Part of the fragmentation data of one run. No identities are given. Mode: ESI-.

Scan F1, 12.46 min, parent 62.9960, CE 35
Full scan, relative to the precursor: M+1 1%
60.9918 1
62.9961 100

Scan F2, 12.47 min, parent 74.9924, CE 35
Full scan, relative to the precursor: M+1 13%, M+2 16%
59.9660 1
74.9925 100

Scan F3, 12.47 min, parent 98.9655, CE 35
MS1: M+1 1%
60.9919 100
91.9333 61
96.0416 65

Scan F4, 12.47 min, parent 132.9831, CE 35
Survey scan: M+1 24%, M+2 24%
65.0133 2
74.9925 8
91.0288 2
92.0321 1
93.0001 5
106.0398 1
115.0209 1
132.9832 100

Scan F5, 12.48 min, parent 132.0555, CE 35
60.9484 4
64.0180 7
65.0132 10
67.0289 64
69.1012 3
74.9926 17
77.0131 4
81.0445 19
91.0289 100
92.9999 5
105.0445 32
132.0556 92

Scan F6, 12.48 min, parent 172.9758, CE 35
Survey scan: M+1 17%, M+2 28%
65.0132 4
67.0289 3
74.9926 55
83.0490 3
90.9701 18
91.0290 3
104.0524 4
105.0444 2
111.0439 3
111.0803 2
129.0548 5
131.0815 4
132.0556 6
132.9833 100
133.9840 4
146.0348 3
146.0714 3
154.9465 41
154.9587 5
172.9760 93

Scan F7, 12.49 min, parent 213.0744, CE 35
63.9612 9
64.9690 20
65.9684 1
66.9649 1
92.0493 3
93.0527 4
136.0427 3
137.0463 2
141.0005 3
142.0042 5
146.0968 1
147.0999 7
148.1122 1
149.1155 12
156.0114 1
157.0153 2
213.0779 100

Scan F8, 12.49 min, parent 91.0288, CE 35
50.0024 30
56.9831 4
59.9661 5
65.0132 5
74.9895 57
91.0289 100

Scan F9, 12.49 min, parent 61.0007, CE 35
60.9918 100

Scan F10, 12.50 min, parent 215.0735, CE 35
64.9689 1
65.9570 10
66.9648 21
74.9925 2
92.0492 2
93.0526 4
93.9757 1
94.0367 1
132.9830 2
138.0383 2
139.0419 2
142.9962 4
143.9998 5
144.0080 5
147.0999 9
148.9609 18
149.1155 11
149.9625 1
158.0071 1
159.0109 3
171.0191 1
172.0033 1
174.9405 5
188.9544 2
189.0300 1
192.9512 3
192.9720 1
215.0736 100

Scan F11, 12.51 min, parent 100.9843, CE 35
56.9946 28
58.0286 29
60.9919 16
74.9925 100
78.9866 9
79.0591 10

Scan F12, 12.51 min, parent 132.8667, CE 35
65.0133 5
67.0289 2
74.9925 19
82.0398 2
91.0289 5
93.0000 10
106.0399 4
132.8667 100

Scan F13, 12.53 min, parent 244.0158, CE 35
74.9925 2
168.0142 7
186.0248 6
198.0104 9
220.8911 4
226.0053 100
244.0160 34

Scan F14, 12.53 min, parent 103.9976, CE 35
60.0078 24
61.9254 3
66.9756 3
72.0079 51
74.0235 100
79.0835 4
96.0578 3

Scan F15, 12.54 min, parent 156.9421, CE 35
65.0133 6
74.9926 15
78.9721 3
79.9799 4
89.0132 2
90.9701 100
91.0289 2
92.0493 8
93.0527 39
115.0290 5
130.0400 14
133.9840 9
156.9424 5

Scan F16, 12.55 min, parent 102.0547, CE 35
57.9898 4
73.0281 19
76.9296 3
80.9411 3
102.0548 100

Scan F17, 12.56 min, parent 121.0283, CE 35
65.9972 42
76.9219 13
78.8807 13
86.8684 14
93.0333 49
94.9918 51
121.0282 100

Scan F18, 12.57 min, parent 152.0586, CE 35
107.0653 100
134.0480 54
152.0587 39

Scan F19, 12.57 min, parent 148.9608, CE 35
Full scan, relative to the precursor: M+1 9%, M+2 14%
74.9925 61
75.9933 2
105.0649 4
131.0441 4
148.9609 100

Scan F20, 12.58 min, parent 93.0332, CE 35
54.0671 1
65.0133 6
65.0384 3
65.9972 3
66.0085 1
66.0165 1
66.0336 1
73.0102 6
74.9895 2
90.9700 3
93.0333 100

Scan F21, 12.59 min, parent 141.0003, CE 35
63.9611 5
74.9925 100
75.9933 2
141.0005 6

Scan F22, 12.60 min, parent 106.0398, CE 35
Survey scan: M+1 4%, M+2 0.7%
54.9296 1
59.9952 2
64.0180 13
65.0132 16
79.0289 1
79.9137 1
79.9333 1
102.9219 1
103.9194 1
106.0398 100

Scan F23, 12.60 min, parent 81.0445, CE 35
64.0180 5
65.0132 16
78.9577 17
81.0445 100

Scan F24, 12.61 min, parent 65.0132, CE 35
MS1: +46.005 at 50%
61.0593 1
61.0893 1
65.0133 100

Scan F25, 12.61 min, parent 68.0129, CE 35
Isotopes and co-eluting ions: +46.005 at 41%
50.0024 34
61.0968 1
63.7324 2
65.9972 3
66.3762 1
68.0129 100

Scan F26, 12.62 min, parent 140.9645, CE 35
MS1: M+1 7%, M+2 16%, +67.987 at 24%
63.9612 7
74.9925 100
75.9933 3
140.9643 2

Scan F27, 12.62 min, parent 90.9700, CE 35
50.0024 3
59.9660 1
64.0181 1
74.9895 10
82.0980 1
90.9701 100

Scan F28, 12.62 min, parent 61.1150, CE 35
60.9918 100

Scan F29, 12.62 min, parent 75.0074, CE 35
74.9925 100

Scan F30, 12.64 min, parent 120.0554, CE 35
61.9871 8
65.0133 4
79.0288 4
89.0702 2
120.0555 100

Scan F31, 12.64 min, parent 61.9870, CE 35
61.9871 100
61.9951 18

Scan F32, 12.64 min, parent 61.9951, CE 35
61.9871 100
61.9951 19

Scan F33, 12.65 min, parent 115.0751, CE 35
53.0048 6
59.0126 6
67.0584 6
71.0126 29
71.0490 31
73.0395 15
74.9925 50
115.0752 100

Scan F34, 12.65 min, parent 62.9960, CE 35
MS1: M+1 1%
60.9919 1
62.9961 100

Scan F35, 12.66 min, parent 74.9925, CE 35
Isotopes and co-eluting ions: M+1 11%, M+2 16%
74.9925 100

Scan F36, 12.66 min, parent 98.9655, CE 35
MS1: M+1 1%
56.9054 100
82.0620 89

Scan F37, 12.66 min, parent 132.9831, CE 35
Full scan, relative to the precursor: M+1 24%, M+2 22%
65.0133 1
67.0289 1
74.9925 9
91.0288 2
93.0001 5
106.0397 1
132.9832 100

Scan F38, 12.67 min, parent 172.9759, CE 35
74.9926 50
90.9701 17
104.0525 2
129.0544 2
131.0815 2
132.0558 5
132.9832 100
133.9840 2
146.0351 2
154.9465 24
154.9580 5
172.9760 94

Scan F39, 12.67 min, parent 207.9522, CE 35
50.0138 1
74.9925 5
75.9932 1
82.8877 1
126.1606 1
133.9839 8
141.0004 2
168.0269 4
190.9744 2
207.9527 100

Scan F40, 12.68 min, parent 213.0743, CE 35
63.9612 10
64.9690 19
65.9684 1
66.9648 1
92.0492 3
93.0527 3
136.0427 3
137.0464 2
141.0004 4
142.0040 5
146.0965 1
147.0998 7
148.1121 1
149.1154 12
156.0114 2
157.0152 2
213.0778 100

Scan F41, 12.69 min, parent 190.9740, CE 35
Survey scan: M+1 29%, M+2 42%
74.9925 1
90.9701 3
132.9832 4
134.9805 1
150.9583 3
164.9385 9
172.9632 1
173.0310 1
190.9741 100

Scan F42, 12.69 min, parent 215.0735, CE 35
64.9689 1
65.9570 11
66.9648 21
74.9926 3
92.0493 2
93.0527 4
93.9756 1
132.9833 3
138.0385 3
139.0419 2
142.9964 4
143.9997 4
144.0079 5
147.0998 7
148.9609 25
149.1155 12
149.9615 1
151.1224 1
158.0070 1
159.0107 2
171.0194 1
174.9403 6
188.9538 2
192.9511 5
192.9713 1
215.0735 100

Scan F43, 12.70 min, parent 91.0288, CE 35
50.0024 24
59.9659 8
64.0180 8
74.9895 52
75.9609 6
91.0289 100

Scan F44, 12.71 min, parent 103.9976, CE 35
60.0078 100
72.0079 21
74.0235 60
75.9817 18

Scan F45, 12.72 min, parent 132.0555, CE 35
61.0319 2
64.0180 4
65.0133 9
67.0289 47
71.0127 15
71.0144 2
74.9926 20
76.0451 3
81.0446 15
88.0391 100
91.0289 83
93.0000 4
105.0445 27
114.0185 5
115.0025 29
132.0556 54

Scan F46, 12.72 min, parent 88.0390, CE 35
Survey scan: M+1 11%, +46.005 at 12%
63.4123 9
66.4450 9
69.0648 10
88.0391 100

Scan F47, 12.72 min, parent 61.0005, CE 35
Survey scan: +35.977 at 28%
60.9918 100

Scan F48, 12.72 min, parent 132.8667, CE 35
65.0132 3
74.9925 24
89.0362 3
91.0289 3
93.0001 12
106.0398 3
132.8667 100

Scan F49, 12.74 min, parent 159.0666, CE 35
59.0125 16
61.9871 6
65.0133 23
71.0490 7
74.9925 71
75.9932 6
76.9901 22
78.9176 100
85.0282 12
90.9701 9
91.0289 8
93.0527 9
97.0283 9
97.0646 6
106.0398 30
113.0232 5
113.0960 4
115.0388 36
115.0753 12
116.0704 6
118.0399 13
119.0475 7
132.0556 20
132.9832 16
135.9817 13
140.9648 5
142.0499 7
159.0664 33

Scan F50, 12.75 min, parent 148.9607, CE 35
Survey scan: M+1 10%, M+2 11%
74.9926 57
75.9933 2
106.0398 1
148.9609 100

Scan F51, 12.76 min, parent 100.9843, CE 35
56.9489 8
56.9946 20
57.0334 9
58.0286 21
60.9919 13
74.9926 100
99.0006 8

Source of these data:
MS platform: Q Exactive
This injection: method: HILIC negative mode DDA; latitude and longitude as deposited: 48.15 N, 123.01 W; setting: Puget Sound seawater, 8 m depth, summer; dose: 90 nM; time: 6 hours; treatment: 13C7,15N-labelled homarine; material: marine particulate matter on filter
Title: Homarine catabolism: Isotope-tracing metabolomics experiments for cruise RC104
